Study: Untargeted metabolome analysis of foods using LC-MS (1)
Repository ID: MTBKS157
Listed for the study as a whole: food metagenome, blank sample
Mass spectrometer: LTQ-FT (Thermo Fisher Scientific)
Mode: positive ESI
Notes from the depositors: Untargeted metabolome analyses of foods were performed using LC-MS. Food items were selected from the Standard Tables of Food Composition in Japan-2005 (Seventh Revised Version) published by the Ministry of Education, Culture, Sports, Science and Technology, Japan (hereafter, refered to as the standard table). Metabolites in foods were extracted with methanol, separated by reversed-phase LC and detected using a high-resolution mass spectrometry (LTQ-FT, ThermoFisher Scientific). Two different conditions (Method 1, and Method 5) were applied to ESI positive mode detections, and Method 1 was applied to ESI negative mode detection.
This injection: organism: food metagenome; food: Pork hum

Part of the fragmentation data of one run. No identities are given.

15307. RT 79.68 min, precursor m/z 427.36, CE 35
# m/z (Th), relative abundance [%]
409.358, 26
368.333, 76
367.277, 100
333.383, 10
314.659, 8
312.328, 21
298.324, 27
297.259, 51
284.094, 13
283.153, 55
270.123, 13
269.156, 35
266.159, 17
265.202, 48
255.222, 35
247.240, 50
241.083, 11
195.251, 8
181.185, 14
170.944, 9
154.070, 10
148.862, 9

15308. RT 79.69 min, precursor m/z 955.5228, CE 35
# m/z (Th), relative abundance [%]
638.890, 39
573.338, 100

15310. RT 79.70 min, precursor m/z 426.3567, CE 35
# m/z (Th), relative abundance [%]
409.226, 16
368.357, 100
367.124, 76
351.888, 41
333.188, 18
326.385, 20
312.365, 47
298.211, 49
287.255, 16
284.087, 35
279.208, 15
269.238, 22
267.160, 16
266.273, 75
255.292, 25
241.270, 24
227.816, 18
227.043, 17
213.061, 26
182.189, 16
151.903, 31
123.134, 15

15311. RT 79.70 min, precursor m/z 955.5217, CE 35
# m/z (Th), relative abundance [%]
953.408, 27
948.480, 83
789.953, 57
779.336, 29
749.348, 25
499.212, 100
421.177, 36

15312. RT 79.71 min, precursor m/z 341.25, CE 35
# m/z (Th), relative abundance [%]
323.315, 100
305.226, 2
247.194, 10
245.193, 4
231.207, 3
189.134, 2
165.153, 2
163.156, 3
160.836, 1
159.078, 2
150.836, 1
149.087, 1
145.022, 1
121.090, 1

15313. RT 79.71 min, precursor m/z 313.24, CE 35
# m/z (Th), relative abundance [%]
295.158, 100
292.939, 3
285.188, 1
267.141, 2
259.221, 2
256.941, 1
255.197, 2
225.286, 1
215.217, 2
207.087, 3
179.157, 2
171.167, 3
123.064, 1
109.015, 3

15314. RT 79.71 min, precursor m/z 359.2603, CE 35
# m/z (Th), relative abundance [%]
341.266, 100
326.199, 2
323.309, 8
314.774, 3
295.738, 2
269.151, 2
265.226, 13
247.078, 2
192.985, 1
173.134, 4
163.078, 2

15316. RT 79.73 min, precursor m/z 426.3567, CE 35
# m/z (Th), relative abundance [%]
409.445, 28
368.275, 100
367.271, 77
314.829, 19
311.373, 63
286.998, 20
283.063, 37
270.144, 14
269.221, 41
256.229, 23
248.292, 27
247.284, 69
242.138, 20
241.086, 41
228.102, 39
227.160, 21
209.174, 17
194.958, 14
191.067, 17
181.133, 14
165.101, 28
156.881, 16

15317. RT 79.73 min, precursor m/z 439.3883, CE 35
# m/z (Th), relative abundance [%]
421.251, 1
380.350, 100
362.103, 1
334.171, 4
282.278, 2
265.188, 3

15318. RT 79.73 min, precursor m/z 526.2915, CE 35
# m/z (Th), relative abundance [%]
510.295, 100
508.695, 6
486.773, 1
473.000, 4
461.186, 4
418.129, 1
415.466, 4
387.399, 52
386.295, 18
385.411, 7
375.234, 4
312.314, 3
293.211, 4
223.058, 7
217.074, 5
215.141, 2
214.153, 5
212.924, 1
211.109, 8

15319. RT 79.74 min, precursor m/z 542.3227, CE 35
# m/z (Th), relative abundance [%]
526.079, 1
525.468, 54
524.414, 100
351.311, 1
185.124, 1
183.975, 13

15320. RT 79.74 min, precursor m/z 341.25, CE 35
# m/z (Th), relative abundance [%]
323.250, 100
299.135, 3
252.909, 1
247.219, 8
245.141, 2
231.197, 5
223.132, 2
165.084, 1
161.003, 5
135.082, 4
121.150, 3
108.848, 3

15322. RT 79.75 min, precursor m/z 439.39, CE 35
# m/z (Th), relative abundance [%]
421.428, 1
381.253, 2
380.357, 100
336.244, 1
333.896, 1
282.286, 2
265.083, 2

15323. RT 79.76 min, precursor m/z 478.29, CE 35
# m/z (Th), relative abundance [%]
460.224, 9
429.308, 1
407.192, 2
404.106, 1
337.351, 100
336.667, 2
324.362, 3
295.073, 1

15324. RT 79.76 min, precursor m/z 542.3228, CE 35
# m/z (Th), relative abundance [%]
525.413, 56
524.422, 100
487.520, 2
440.393, 1
185.106, 1
184.056, 15
180.895, 1

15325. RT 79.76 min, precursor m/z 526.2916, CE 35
# m/z (Th), relative abundance [%]
511.356, 2
510.322, 100
509.239, 46
508.257, 5
493.449, 6
492.771, 2
485.457, 2
481.875, 4
467.395, 3
402.087, 2
387.437, 31
386.421, 19
384.898, 6
348.885, 4
313.077, 1
312.256, 1
307.056, 1
243.194, 2
224.071, 3
212.942, 2
195.218, 5
169.017, 3

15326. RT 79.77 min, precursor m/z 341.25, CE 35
# m/z (Th), relative abundance [%]
323.338, 100
313.071, 2
295.343, 2
247.116, 1
237.230, 2
231.151, 2
201.145, 3
190.975, 2
178.985, 1
160.935, 3
146.993, 3
121.034, 2
107.132, 2

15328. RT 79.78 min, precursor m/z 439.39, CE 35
# m/z (Th), relative abundance [%]
381.274, 2
380.351, 100
333.965, 4
282.287, 2
265.207, 3
247.217, 1

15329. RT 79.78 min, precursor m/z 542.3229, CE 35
# m/z (Th), relative abundance [%]
534.378, 5
525.531, 43
524.383, 100
508.820, 4
470.362, 2
426.824, 2
373.256, 1
370.290, 2
254.021, 1
184.112, 21

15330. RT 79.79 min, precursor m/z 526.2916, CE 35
# m/z (Th), relative abundance [%]
519.231, 3
510.313, 100
509.316, 42
508.228, 7
497.209, 1
485.361, 2
436.387, 1
428.142, 1
415.314, 2
404.985, 3
387.422, 21
386.295, 23
385.423, 5
381.447, 1
356.407, 2
312.251, 2
295.041, 8
294.059, 3
269.165, 1
215.112, 3
205.045, 3
167.179, 2

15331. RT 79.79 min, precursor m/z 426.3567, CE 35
# m/z (Th), relative abundance [%]
369.420, 34
368.246, 100
313.301, 26
312.200, 24
298.210, 13
297.310, 9
285.043, 9
283.930, 9
270.209, 13
266.137, 26
265.227, 38
257.124, 7
256.296, 9
247.841, 27
242.021, 15
241.088, 14
214.045, 18
209.062, 13
157.053, 20
153.909, 12
152.948, 8
135.047, 9

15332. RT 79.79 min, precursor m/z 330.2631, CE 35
# m/z (Th), relative abundance [%]
313.150, 69
312.294, 100
299.054, 13
295.050, 83
288.934, 13
277.201, 54
273.254, 10
220.137, 13
212.904, 64
210.964, 12
201.250, 7

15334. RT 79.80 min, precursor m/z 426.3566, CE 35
# m/z (Th), relative abundance [%]
369.285, 33
368.270, 100
325.895, 12
312.336, 25
298.323, 36
284.144, 29
283.251, 16
270.175, 23
269.202, 12
267.303, 8
266.322, 51
265.285, 31
256.134, 18
255.228, 16
247.200, 12
242.112, 15
241.178, 9
227.275, 11
195.136, 10
163.011, 12
158.090, 10
157.006, 12

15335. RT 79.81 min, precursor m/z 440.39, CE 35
# m/z (Th), relative abundance [%]
422.145, 5
381.368, 50
380.371, 100
336.400, 4
335.307, 1
334.187, 6
299.148, 1
282.309, 3
265.232, 4

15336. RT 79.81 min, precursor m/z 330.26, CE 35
# m/z (Th), relative abundance [%]
320.265, 6
312.055, 100
306.711, 30
281.066, 14
277.314, 33
212.968, 70
195.223, 10
172.938, 28

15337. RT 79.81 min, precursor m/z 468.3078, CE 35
# m/z (Th), relative abundance [%]
450.330, 100
421.493, 1
367.427, 1
330.092, 1
184.088, 14

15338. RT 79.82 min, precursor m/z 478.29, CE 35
# m/z (Th), relative abundance [%]
460.395, 8
419.966, 2
404.347, 2
351.415, 1
337.357, 100
312.083, 1

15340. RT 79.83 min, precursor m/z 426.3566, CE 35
# m/z (Th), relative abundance [%]
369.366, 9
368.229, 100
312.126, 16
311.115, 7
298.186, 18
297.223, 12
284.208, 13
283.339, 20
270.285, 16
269.081, 17
266.195, 35
265.332, 12
256.213, 8
255.215, 11
247.145, 8
242.199, 11
228.248, 7
227.043, 6
181.034, 10
178.174, 6
163.131, 8
153.985, 8

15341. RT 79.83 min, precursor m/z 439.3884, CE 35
# m/z (Th), relative abundance [%]
422.141, 5
380.371, 100
362.223, 1
334.278, 4
299.315, 1
265.180, 4

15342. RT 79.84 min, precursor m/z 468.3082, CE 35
# m/z (Th), relative abundance [%]
451.318, 2
450.363, 100
388.854, 1
355.300, 3
184.128, 21

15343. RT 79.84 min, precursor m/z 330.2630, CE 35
# m/z (Th), relative abundance [%]
316.954, 19
313.084, 30
312.349, 100
302.172, 24
296.300, 18
294.995, 38
288.358, 15
284.121, 27
280.299, 15
277.348, 26
274.307, 5
267.256, 33
253.150, 37
220.092, 31
212.973, 79
195.100, 17
172.789, 20
161.015, 15
155.172, 22
148.181, 10
136.000, 12
123.022, 7

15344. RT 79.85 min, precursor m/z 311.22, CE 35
# m/z (Th), relative abundance [%]
293.313, 100
275.199, 18
239.168, 3
228.981, 3
224.993, 2
209.124, 5
207.795, 2
172.999, 2
167.118, 3
127.014, 2
110.922, 1

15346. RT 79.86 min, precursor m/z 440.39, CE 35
# m/z (Th), relative abundance [%]
422.358, 3
381.344, 32
380.395, 100
362.209, 1
335.233, 1
334.200, 4
299.309, 1
282.339, 2
265.115, 3

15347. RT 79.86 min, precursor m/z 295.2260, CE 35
# m/z (Th), relative abundance [%]
277.314, 100
267.335, 2
259.277, 3
239.169, 1
221.199, 3
219.175, 4
207.093, 1
195.230, 2
193.169, 2
177.105, 1
171.107, 2
163.034, 2
160.990, 1
148.972, 2
138.888, 1
135.130, 1

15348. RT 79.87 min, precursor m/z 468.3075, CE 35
# m/z (Th), relative abundance [%]
450.361, 100
183.992, 12

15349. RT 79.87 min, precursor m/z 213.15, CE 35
# m/z (Th), relative abundance [%]
195.021, 100
168.901, 2
120.971, 3
93.119, 1

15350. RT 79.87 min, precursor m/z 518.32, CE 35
# m/z (Th), relative abundance [%]
509.621, 2
501.375, 4
500.369, 100
487.049, 2
482.871, 10
472.410, 6
418.367, 2
417.091, 2
381.179, 8
373.732, 4
364.380, 4
314.965, 3
258.182, 8
257.235, 5
185.025, 2
184.030, 39
158.985, 2

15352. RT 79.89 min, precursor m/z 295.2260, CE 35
# m/z (Th), relative abundance [%]
293.302, 2
277.163, 100
259.221, 5
241.216, 1
211.218, 2
195.116, 3
179.072, 2
171.046, 4
160.956, 2

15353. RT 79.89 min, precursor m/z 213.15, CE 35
# m/z (Th), relative abundance [%]
194.977, 100
149.091, 1

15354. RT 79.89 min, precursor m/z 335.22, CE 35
# m/z (Th), relative abundance [%]
317.318, 66
277.163, 9
263.146, 11
250.962, 100
235.140, 49
221.214, 27
209.157, 9
121.974, 5

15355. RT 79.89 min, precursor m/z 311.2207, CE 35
# m/z (Th), relative abundance [%]
293.160, 100
275.185, 12
269.298, 2
253.162, 4
250.988, 1
247.120, 1
243.122, 1
237.268, 3
226.884, 2
154.961, 2
129.832, 2

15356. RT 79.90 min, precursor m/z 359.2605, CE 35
# m/z (Th), relative abundance [%]
341.337, 100
321.384, 15
263.325, 7
251.217, 27
221.170, 13
187.092, 3
177.116, 24
166.895, 12
150.953, 7

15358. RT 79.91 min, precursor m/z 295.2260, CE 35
# m/z (Th), relative abundance [%]
277.347, 100
259.271, 5
241.201, 2
195.107, 2
193.130, 1
179.200, 2
175.037, 1
170.959, 4

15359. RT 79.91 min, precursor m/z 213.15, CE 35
# m/z (Th), relative abundance [%]
195.040, 100
177.158, 6
171.027, 2
120.954, 1

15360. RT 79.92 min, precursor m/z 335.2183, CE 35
# m/z (Th), relative abundance [%]
317.351, 92
307.326, 11
293.292, 39
284.304, 23
277.211, 36
251.070, 83
247.304, 6
235.151, 100
233.294, 12
221.131, 61
195.163, 52
160.952, 27
123.135, 10

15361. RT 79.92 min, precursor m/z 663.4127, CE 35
# m/z (Th), relative abundance [%]
645.436, 11
578.816, 3
563.885, 3
563.263, 40
549.212, 3
523.284, 9
463.352, 11
423.329, 4
368.950, 6
368.101, 4
351.206, 100
333.208, 2
267.164, 2
255.220, 3
251.057, 18

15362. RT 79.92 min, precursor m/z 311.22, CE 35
# m/z (Th), relative abundance [%]
293.198, 100
282.968, 1
275.192, 10
269.219, 1
255.287, 2
253.200, 2
251.060, 2
235.225, 1
197.057, 1
191.150, 2
181.062, 1

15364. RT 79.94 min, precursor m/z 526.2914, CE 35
# m/z (Th), relative abundance [%]
508.214, 100
491.521, 1
428.513, 2
395.062, 1
385.344, 48
384.651, 1
354.420, 3
311.341, 6
293.262, 4
229.238, 1
213.255, 3
199.132, 2
198.144, 2

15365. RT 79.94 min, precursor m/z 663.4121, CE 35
# m/z (Th), relative abundance [%]
645.467, 8
631.613, 2
563.408, 46
549.283, 2
523.533, 12
495.589, 2
463.421, 10
452.142, 1
423.442, 7
409.437, 4
392.384, 3
369.086, 5
368.397, 7
351.247, 100
333.361, 17
269.179, 4
267.049, 3
251.211, 16
237.037, 5
211.184, 2

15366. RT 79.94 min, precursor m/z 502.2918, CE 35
# m/z (Th), relative abundance [%]
485.291, 100
442.178, 10
440.899, 10
417.095, 2
287.316, 2
269.718, 9
265.064, 3
244.245, 3
213.950, 2

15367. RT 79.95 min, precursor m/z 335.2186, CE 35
# m/z (Th), relative abundance [%]
321.328, 7
317.352, 100
299.225, 7
298.352, 3
286.226, 4
285.168, 9
277.168, 37
263.016, 4
259.197, 24
251.158, 54
235.134, 43
221.061, 74
195.078, 39
177.209, 9
158.937, 11
155.110, 16
120.969, 10

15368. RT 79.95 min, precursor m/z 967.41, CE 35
# m/z (Th), relative abundance [%]
861.046, 100
807.635, 16
739.400, 42
584.253, 34
579.834, 8
553.041, 25
544.341, 38
527.269, 39
524.570, 57

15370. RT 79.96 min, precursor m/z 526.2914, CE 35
# m/z (Th), relative abundance [%]
508.233, 100
465.196, 3
385.327, 40
311.244, 5
293.279, 4
269.161, 2

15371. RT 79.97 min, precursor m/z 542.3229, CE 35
# m/z (Th), relative abundance [%]
524.957, 2
524.357, 100
183.978, 10

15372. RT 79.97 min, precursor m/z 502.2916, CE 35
# m/z (Th), relative abundance [%]
485.256, 100
466.861, 1
460.293, 7
442.700, 3
442.090, 5
429.510, 1
368.895, 1
367.086, 1
362.217, 55
288.335, 9
287.175, 3
270.196, 10
223.195, 3
198.129, 1
181.075, 2
174.132, 1

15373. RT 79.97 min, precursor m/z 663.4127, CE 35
# m/z (Th), relative abundance [%]
646.456, 5
645.590, 17
627.045, 4
600.190, 4
587.606, 3
563.387, 88
549.092, 3
545.363, 6
528.643, 3
523.341, 34
505.162, 3
463.339, 13
369.037, 2
368.392, 4
351.301, 100
350.118, 5
333.041, 9
323.391, 4
284.834, 2
268.720, 4
251.125, 13
237.108, 2

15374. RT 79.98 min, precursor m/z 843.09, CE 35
# m/z (Th), relative abundance [%]
769.380, 63
708.061, 21
698.218, 100
329.309, 20

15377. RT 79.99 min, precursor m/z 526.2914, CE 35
# m/z (Th), relative abundance [%]
508.893, 1
508.224, 100
484.805, 1
465.379, 2
428.391, 2
385.420, 30
311.231, 4
293.317, 6
274.936, 1
171.056, 2

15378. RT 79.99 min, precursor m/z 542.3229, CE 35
# m/z (Th), relative abundance [%]
524.493, 100
184.053, 17

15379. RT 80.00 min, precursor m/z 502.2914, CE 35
# m/z (Th), relative abundance [%]
485.307, 100
484.319, 21
460.549, 1
459.882, 1
442.263, 8
441.267, 3
362.349, 42
361.427, 12
288.028, 6
269.276, 2

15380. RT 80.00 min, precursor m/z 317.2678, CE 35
# m/z (Th), relative abundance [%]
299.094, 100
281.323, 60
275.299, 45
239.230, 24
203.085, 8
151.131, 6

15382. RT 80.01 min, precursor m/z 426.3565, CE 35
# m/z (Th), relative abundance [%]
367.267, 100
325.235, 11
311.203, 25
297.231, 50
283.143, 38
269.113, 45
265.292, 82
255.017, 35
247.249, 54
241.050, 23
226.958, 26
213.008, 8
209.258, 13
195.096, 18
191.213, 15
181.118, 11
177.066, 9
167.112, 8
163.026, 12
156.887, 8
149.146, 16
139.025, 14

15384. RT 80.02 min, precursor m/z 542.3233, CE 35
# m/z (Th), relative abundance [%]
524.384, 100
507.402, 1
465.330, 2
183.956, 13
